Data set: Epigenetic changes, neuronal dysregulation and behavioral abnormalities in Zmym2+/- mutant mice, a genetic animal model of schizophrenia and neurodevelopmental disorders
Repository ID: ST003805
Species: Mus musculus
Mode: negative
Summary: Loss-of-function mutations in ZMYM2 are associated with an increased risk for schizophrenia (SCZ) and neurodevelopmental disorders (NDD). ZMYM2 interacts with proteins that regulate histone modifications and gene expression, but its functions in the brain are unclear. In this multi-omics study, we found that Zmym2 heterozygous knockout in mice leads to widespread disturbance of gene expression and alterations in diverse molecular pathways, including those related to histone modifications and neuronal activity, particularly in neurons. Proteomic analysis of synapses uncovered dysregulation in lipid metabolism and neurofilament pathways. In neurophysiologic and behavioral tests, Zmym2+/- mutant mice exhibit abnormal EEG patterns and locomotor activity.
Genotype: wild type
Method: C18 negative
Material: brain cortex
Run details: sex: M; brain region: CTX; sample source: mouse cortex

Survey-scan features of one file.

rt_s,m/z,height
26,96.960,1.9e7
28,96.960,1.9e7
32,146.966,5.3e6
33,209.949,4.1e6
34,272.959,5.5e6
34,289.949,4.3e6
34,192.959,3.4e6
34,306.939,3.3e6
34,158.978,8.9e6
36,96.960,1.1e7
36,239.115,3.5e6
37,145.098,4.0e6
37,129.976,3.7e6
39,484.869,3.5e6
39,248.960,8.5e6
40,332.921,7.1e6
40,568.830,3.3e6
40,500.843,7.1e6
40,416.882,5.5e6
40,668.766,4.1e6
40,264.934,1.6e7
40,348.895,1.3e7
40,516.817,7.6e6
40,180.973,7.5e6
40,584.804,5.6e6
40,600.778,5.3e6
40,684.740,3.5e6
41,432.856,7.6e6
41,448.830,6.1e6
41,127.001,4.0e6
41,112.985,5.6e7
41,128.959,2.7e7
41,280.908,1.6e7
41,364.869,1.1e7
41,196.946,8.3e6
41,296.882,7.5e6
41,532.791,5.6e6
41,380.843,4.3e6
41,616.752,3.3e6
42,170.043,1.0e7
42,186.017,4.2e6
42,214.023,9.6e6
43,198.049,1.9e7
43,299.087,1.7e7
43,213.049,1.2e7
43,229.023,3.8e6
43,88.040,6.4e7
43,130.062,3.3e7
43,298.113,2.4e7
43,283.113,1.9e7
43,314.087,1.6e7
43,313.113,1.2e7
43,272.086,7.5e6
43,134.047,6.8e6
43,257.086,5.8e6
43,329.086,5.0e6
43,293.063,4.9e6
43,309.037,4.4e6
43,310.125,4.2e6
43,145.062,2.6e8
43,104.035,3.4e7
43,127.051,2.1e7
43,225.061,2.0e7
43,118.051,1.3e7
43,325.125,1.2e7
43,179.056,8.0e6
43,96.960,7.2e6
43,284.098,6.8e6
43,131.046,6.5e6
43,313.127,4.9e6
43,299.096,3.5e6
43,140.012,3.5e7
43,214.048,1.6e7
43,78.959,8.2e6
43,425.080,6.7e6
43,445.052,5.1e6
43,323.077,3.3e6
43,168.043,3.3e6
44,611.143,1.0e7
44,79.957,9.1e6
44,265.026,4.7e6
44,228.064,4.4e6
44,286.977,3.6e6
44,146.046,4.6e8
44,128.035,4.3e7
44,102.056,3.0e7
44,511.159,5.1e6
44,307.073,1.0e7
44,636.174,4.9e6
44,271.060,3.4e6
44,688.171,3.1e6
45,432.087,1.7e7
45,505.105,8.1e6
45,630.119,9.5e6
45,124.007,5.7e8
45,755.134,4.8e6
45,682.116,4.5e6
45,125.006,4.3e6
45,114.019,4.2e6
45,364.091,3.2e6
45,132.030,4.1e8
45,249.021,8.0e7
46,499.050,2.7e7
46,624.064,1.1e7
46,749.079,9.4e6
46,374.036,4.9e6
46,147.049,1.5e7
46,79.957,8.2e6
46,275.088,2.8e7
46,400.102,8.6e6
46,88.988,4.6e6
47,431.090,9.3e6
47,642.116,5.0e6
47,392.087,3.8e7
47,96.960,2.0e7
47,306.076,1.8e7
47,271.003,8.5e6
47,195.051,8.2e6
47,407.098,5.6e6
47,79.957,5.4e6
47,180.066,4.3e6
47,517.101,4.0e6
47,414.126,3.1e6
47,660.167,1.1e7
47,254.015,1.0e7
47,368.076,9.0e6
47,133.033,8.7e6
47,282.084,5.7e6
47,675.178,4.5e6
47,165.040,4.2e6
47,338.073,3.5e6
47,367.068,3.3e6
47,267.073,1.5e8
47,135.031,1.1e8
47,175.024,3.5e7
47,535.153,1.4e7
47,243.062,1.1e7
47,142.998,7.1e6
47,316.034,4.2e6
47,324.057,4.0e6
47,327.056,3.2e6
48,151.026,4.1e7
48,433.112,5.7e6
48,346.055,5.2e6
48,130.087,3.7e6
48,99.009,3.1e6
48,96.969,6.6e7
48,365.050,2.8e7
48,78.959,2.6e7
48,384.036,2.1e7
48,173.009,1.3e7
48,633.130,6.5e6
48,221.984,5.8e6
48,527.102,5.3e6
48,89.024,5.5e7
48,270.986,2.0e7
48,341.038,1.2e7
48,333.059,1.1e7
48,233.047,4.9e6
48,288.996,4.4e6
48,451.049,3.5e6
48,406.065,3.2e6
49,308.098,3.0e7
49,568.127,1.1e7
49,277.037,5.6e6
49,333.027,4.0e6
49,285.072,2.6e7
49,130.051,2.2e7
49,231.031,2.0e7
49,187.041,1.4e7
49,115.003,1.2e7
49,563.112,1.1e7
49,319.043,1.0e7
49,434.070,1.0e7
49,406.075,8.0e6
49,230.035,5.4e6
49,199.001,5.2e6
49,423.058,4.4e6
49,156.030,3.8e6
49,186.045,3.6e6
49,379.068,3.1e6
49,174.040,4.9e8
49,133.014,1.0e8
49,519.051,6.8e7
49,303.083,4.0e7
49,289.032,2.9e7
49,454.975,1.5e7
49,401.060,1.3e7
49,275.021,7.2e6
49,272.017,7.1e6
49,114.019,6.9e6
49,259.022,3.6e8
49,356.999,8.8e7
49,549.061,8.5e6
49,552.952,4.3e6
49,560.077,3.7e6
49,398.025,3.5e6
49,391.032,3.3e6
50,96.969,5.3e8
50,78.959,2.2e8
50,194.946,1.9e8
50,89.024,1.3e8
50,176.935,9.6e7
50,191.019,6.9e7
50,292.923,3.8e7
50,489.040,2.5e7
50,158.925,2.2e7
50,196.976,1.8e7
50,300.048,1.2e7
50,224.971,9.3e6
50,390.900,9.2e6
50,111.009,6.1e6
50,187.001,5.9e6
50,387.010,5.8e6
50,476.957,5.1e6
50,129.019,4.9e6
50,488.876,4.0e6
50,459.030,3.9e6
50,150.970,3.7e6
50,326.988,1.9e7
50,122.976,7.2e6
50,210.955,6.0e6
50,180.981,5.9e6
50,209.030,4.8e6
50,412.881,4.0e6
50,424.965,3.8e6
50,574.934,3.5e6
50,378.981,3.3e6
50,78.959,1.7e8
50,266.967,1.1e7
50,429.019,9.3e6
50,314.905,5.9e6
51,78.959,1.5e8
51,565.046,3.3e6
51,135.031,3.4e6
51,78.959,9.4e7
51,133.033,4.0e6
52,88.988,7.7e6
52,132.030,1.3e8
52,175.024,1.4e7
52,115.003,5.5e6
53,611.143,3.1e7
53,275.088,2.6e7
53,135.030,2.0e7
53,306.076,1.2e7
53,305.068,8.3e6
53,613.138,5.5e6
53,709.118,3.7e6
54,96.969,1.6e8
54,606.072,1.3e7
54,346.055,5.8e6
54,89.024,2.5e8
54,115.003,1.4e7
54,303.083,1.0e7
54,96.969,3.1e8
54,78.959,2.0e8
54,308.098,1.7e7
54,285.072,6.8e6
54,133.014,1.1e8
54,128.035,1.6e7
54,434.069,5.4e6
54,568.127,5.3e6
54,406.075,4.5e6
54,478.095,3.5e6
55,338.988,3.3e7
55,454.975,7.2e6
55,116.928,3.2e6
55,78.959,2.7e8
55,519.051,4.5e7
55,489.040,2.8e7
55,130.051,1.7e7
55,319.043,7.3e6
55,187.001,6.8e6
55,364.944,6.0e6
55,549.061,5.5e6
55,447.030,5.2e6
55,387.009,3.9e6
55,390.900,3.5e6
55,231.027,3.4e6
55,417.020,3.3e6
55,560.077,3.3e6
55,96.969,9.1e8
55,259.022,3.6e8
55,174.040,3.6e8
55,194.946,1.7e8
55,176.935,1.1e8
55,229.011,1.1e8
55,168.990,8.1e7
55,356.998,6.4e7
55,191.019,5.8e7
55,266.967,3.8e7
55,429.019,3.4e7
55,289.032,2.5e7
55,292.923,2.1e7
55,326.988,2.0e7
55,399.009,1.8e7
55,147.030,1.6e7
55,300.048,1.4e7
55,245.042,1.0e7
55,129.019,1.0e7
55,209.030,8.9e6
55,87.008,8.3e6
55,459.030,7.4e6
55,199.001,7.1e6
55,333.058,6.9e6
55,114.019,5.0e6
55,111.009,4.6e6
55,171.006,4.6e6
55,138.980,4.0e6
55,284.977,3.9e6
55,347.039,3.6e6
55,272.017,3.5e6
55,156.030,3.3e6
55,78.959,3.5e8
55,158.925,2.2e7
55,211.001,4.0e6
56,314.905,5.6e6
56,476.957,4.0e6
56,122.976,5.2e6
57,124.991,1.2e7
57,134.894,7.5e6
57,216.928,4.0e6
57,196.976,1.4e7
57,194.960,6.3e6
57,138.970,3.1e6
57,224.971,9.4e6
57,134.894,8.4e6
58,89.024,3.9e7
58,151.026,8.0e6
59,293.999,5.5e6
59,197.807,5.1e6
59,195.810,4.3e6
59,565.046,3.3e6
59,96.960,2.5e7
59,606.072,1.2e7
60,174.040,3.4e8
60,371.070,1.9e7
60,130.051,1.7e7
60,111.009,7.4e6
60,88.040,4.5e6
60,293.990,4.1e6
60,191.019,7.6e7
60,114.019,5.4e6
60,365.050,3.7e6
60,388.049,3.6e6
61,267.073,4.0e7
61,320.062,5.3e6
61,89.024,3.4e8
61,303.083,5.9e7
61,128.035,4.7e7
61,285.072,4.3e7
61,90.027,1.2e7
61,302.051,4.2e6
62,115.003,9.7e6
62,188.056,6.7e6
62,325.065,6.1e6
62,89.024,2.2e8
62,218.103,1.3e7
62,164.071,5.4e6
63,96.960,3.6e6
64,96.969,1.4e7
65,78.959,6.0e6
67,89.024,4.6e6
68,96.960,3.2e6
68,96.969,8.7e6
70,96.960,5.4e6
71,96.960,7.4e6
72,606.073,1.2e7
72,78.959,3.7e6
72,96.960,8.3e6
72,565.046,3.4e6
74,96.969,6.1e6
75,338.988,1.4e7
77,96.960,1.0e7
78,96.969,4.9e6
79,96.969,4.5e6
80,96.960,1.3e7
83,96.960,1.4e7
89,96.960,1.4e7
93,96.960,1.5e7
97,96.960,1.6e7
99,96.960,1.4e7
102,96.960,1.5e7
105,96.960,1.6e7
108,96.960,1.4e7
111,96.960,1.6e7
125,96.960,1.5e7
129,96.960,1.7e7
136,96.960,1.8e7
143,96.960,1.7e7
145,96.960,1.6e7
146,96.960,1.7e7
158,96.960,1.9e7
163,96.960,1.8e7
166,96.960,1.8e7
171,96.960,1.7e7
174,96.960,1.7e7
175,96.960,1.8e7
178,96.960,1.8e7
184,96.960,1.9e7
